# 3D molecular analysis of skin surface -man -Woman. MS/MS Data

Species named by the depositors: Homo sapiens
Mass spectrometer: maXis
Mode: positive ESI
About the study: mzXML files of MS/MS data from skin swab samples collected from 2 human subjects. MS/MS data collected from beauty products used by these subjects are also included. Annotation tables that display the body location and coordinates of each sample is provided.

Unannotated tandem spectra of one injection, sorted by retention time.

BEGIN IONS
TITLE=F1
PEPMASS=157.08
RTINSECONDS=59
88.95 22
99.95 13
106.98 11
108.51 14
109.10 16
113.96 9
126.95 9
133.98 11
136.96 11
139.96 14
140.46 14
141.04 16
141.96 24
157.08 100
END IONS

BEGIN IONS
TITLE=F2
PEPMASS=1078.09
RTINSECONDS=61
155.55 20
157.08 100
158.09 15
473.11 21
483.88 16
721.01 17
861.15 16
876.16 14
880.69 16
905.22 19
919.34 25
967.24 17
1005.93 11
1073.99 19
END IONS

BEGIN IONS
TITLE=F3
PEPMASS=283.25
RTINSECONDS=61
90.88 64
127.01 84
172.93 55
173.15 95
174.39 100
221.13 86
222.03 91
242.22 70
247.24 96
248.44 80
249.22 77
265.24 75
266.14 98
269.14 71
END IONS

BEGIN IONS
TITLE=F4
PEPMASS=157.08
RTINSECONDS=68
97.99 12
101.94 10
103.02 17
107.00 13
113.96 11
115.24 14
121.94 9
122.93 12
128.24 13
138.48 16
141.96 12
143.55 10
152.77 6
157.08 100
END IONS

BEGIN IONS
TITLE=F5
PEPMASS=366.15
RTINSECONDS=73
190.57 79
190.92 86
229.95 88
239.24 100
275.04 65
282.19 86
283.27 77
297.18 93
304.24 88
323.21 28
328.96 77
366.01 37
366.06 51
366.14 88
END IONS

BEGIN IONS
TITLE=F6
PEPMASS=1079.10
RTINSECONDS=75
117.77 13
157.09 100
157.20 5
158.09 28
158.11 4
547.49 14
551.15 4
625.84 9
642.78 17
745.04 13
875.21 20
897.46 17
944.00 10
END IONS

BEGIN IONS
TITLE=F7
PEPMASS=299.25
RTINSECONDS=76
161.24 12
164.92 27
168.15 28
200.36 21
230.39 49
256.90 35
257.24 35
297.24 100
297.26 29
END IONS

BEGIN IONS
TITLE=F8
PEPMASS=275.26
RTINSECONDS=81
107.07 26
172.12 14
191.12 28
211.95 26
217.12 25
219.05 100
237.03 27
259.92 28
275.06 21
275.26 18
END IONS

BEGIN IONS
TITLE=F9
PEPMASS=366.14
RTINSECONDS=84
252.02 100
297.44 28
319.15 85
357.63 30
366.06 92
366.13 95
366.45 40
END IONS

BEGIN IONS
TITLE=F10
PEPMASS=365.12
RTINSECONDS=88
174.38 18
214.21 24
229.08 34
281.13 33
283.26 23
285.15 28
303.18 28
305.23 21
333.21 19
342.18 32
345.22 21
346.90 37
363.21 32
365.13 100
END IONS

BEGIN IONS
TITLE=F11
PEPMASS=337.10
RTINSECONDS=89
121.59 17
131.00 16
137.06 15
151.10 16
216.96 15
259.01 21
264.42 15
280.48 15
296.12 15
312.93 15
313.20 16
335.21 15
337.11 100
337.24 13
END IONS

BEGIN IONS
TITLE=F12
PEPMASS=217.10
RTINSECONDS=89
137.09 59
172.07 48
173.05 55
184.95 26
191.06 71
195.06 88
209.06 62
214.56 45
215.28 38
217.11 100
217.35 24
END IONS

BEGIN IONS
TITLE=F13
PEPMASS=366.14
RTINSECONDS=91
133.14 27
157.07 22
219.91 14
220.86 5
264.20 27
279.97 25
298.04 16
327.32 27
341.00 19
345.17 28
350.26 22
351.22 19
366.13 100
END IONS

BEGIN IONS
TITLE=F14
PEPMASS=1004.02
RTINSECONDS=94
553.04 23
709.04 26
770.74 30
772.84 33
839.57 30
848.71 45
867.91 23
891.41 26
895.04 28
943.99 100
944.08 50
944.97 23
END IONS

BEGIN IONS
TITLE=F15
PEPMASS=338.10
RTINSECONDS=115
127.16 47
239.07 62
259.06 51
276.23 57
314.05 46
314.14 57
314.35 55
315.72 45
318.17 57
319.29 100
320.12 50
323.22 41
327.02 63
338.10 43
END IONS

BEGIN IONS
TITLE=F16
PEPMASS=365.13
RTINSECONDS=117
127.00 11
233.08 15
240.44 11
272.00 10
279.42 11
296.43 11
297.86 11
306.18 11
310.25 12
321.12 11
325.21 10
330.34 16
360.93 13
365.14 100
END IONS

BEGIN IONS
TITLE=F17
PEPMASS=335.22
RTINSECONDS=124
92.32 67
101.96 60
183.11 67
252.97 100
272.31 82
294.85 76
295.19 80
297.53 64
299.43 80
302.16 58
314.92 98
333.20 60
335.18 82
335.23 100
END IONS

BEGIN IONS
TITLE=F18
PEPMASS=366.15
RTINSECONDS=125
251.81 48
267.12 58
272.89 60
294.90 88
306.19 45
313.17 46
322.96 57
323.21 68
339.23 65
341.18 65
342.17 45
345.18 62
364.29 48
366.14 100
END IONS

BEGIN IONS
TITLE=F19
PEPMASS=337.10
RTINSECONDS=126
96.92 30
112.75 24
187.67 23
189.06 27
190.15 24
203.58 23
208.89 34
260.82 25
291.08 20
295.96 23
314.99 21
319.27 25
337.04 28
337.10 100
END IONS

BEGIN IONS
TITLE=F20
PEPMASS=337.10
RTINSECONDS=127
85.22 18
153.57 14
182.92 17
182.95 11
224.10 9
269.15 20
319.28 13
320.30 16
335.19 14
337.02 13
337.10 100
END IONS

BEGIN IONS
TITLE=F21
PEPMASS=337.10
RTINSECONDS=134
85.57 24
97.42 18
133.47 16
151.10 15
213.44 18
221.11 20
249.99 20
279.99 17
280.90 17
284.39 20
296.00 16
317.16 18
319.29 29
337.11 100
END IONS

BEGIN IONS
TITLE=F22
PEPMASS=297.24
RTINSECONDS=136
125.02 27
184.97 26
223.91 29
233.67 38
238.50 33
240.24 27
241.92 27
250.91 39
257.25 67
269.37 26
279.24 33
282.03 26
295.09 37
297.24 100
END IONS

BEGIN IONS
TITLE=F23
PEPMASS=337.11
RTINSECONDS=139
123.24 10
158.98 10
166.93 13
179.18 13
195.09 9
207.88 10
247.44 11
250.13 13
253.65 12
281.23 10
303.07 9
304.58 13
328.50 14
337.10 100
END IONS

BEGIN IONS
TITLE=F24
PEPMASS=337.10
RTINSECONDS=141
98.63 20
116.52 18
158.06 13
188.93 12
217.07 15
273.86 17
291.12 17
321.07 15
335.18 12
335.21 13
335.23 13
337.05 15
337.10 100
337.14 18
END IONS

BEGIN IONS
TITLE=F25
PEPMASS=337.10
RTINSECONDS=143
123.96 27
147.00 32
183.21 19
216.04 20
218.92 19
249.15 20
251.12 24
269.93 27
307.50 18
319.30 22
335.19 21
335.23 17
337.10 100
337.48 20
END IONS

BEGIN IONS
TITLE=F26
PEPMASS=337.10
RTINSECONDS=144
100.97 14
102.42 11
140.01 10
190.95 11
241.57 10
245.14 12
249.93 13
266.99 9
275.04 13
277.21 10
278.23 10
317.20 13
337.00 10
337.11 100
END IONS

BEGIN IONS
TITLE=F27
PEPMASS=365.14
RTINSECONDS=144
195.12 18
216.88 8
217.03 15
217.52 19
219.09 11
257.14 15
328.23 5
332.01 19
344.99 22
357.52 14
363.17 13
365.14 100
365.20 9
365.28 20
END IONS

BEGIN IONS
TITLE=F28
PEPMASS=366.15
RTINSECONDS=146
91.69 30
205.16 63
238.01 77
243.09 67
245.83 100
267.10 96
288.95 79
300.87 67
321.21 63
329.09 91
338.79 65
349.24 68
361.79 46
366.14 90
END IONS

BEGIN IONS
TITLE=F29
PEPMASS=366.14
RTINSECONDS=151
176.94 41
198.89 57
203.75 47
239.14 53
248.93 45
266.51 63
269.03 80
273.08 68
279.12 49
301.00 55
301.14 43
317.96 72
324.87 53
366.13 100
END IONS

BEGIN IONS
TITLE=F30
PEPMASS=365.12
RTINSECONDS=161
105.25 17
164.01 19
172.96 15
179.00 21
206.92 16
230.49 15
256.39 22
282.16 14
286.07 14
303.06 20
305.32 23
317.91 14
363.35 17
365.14 100
END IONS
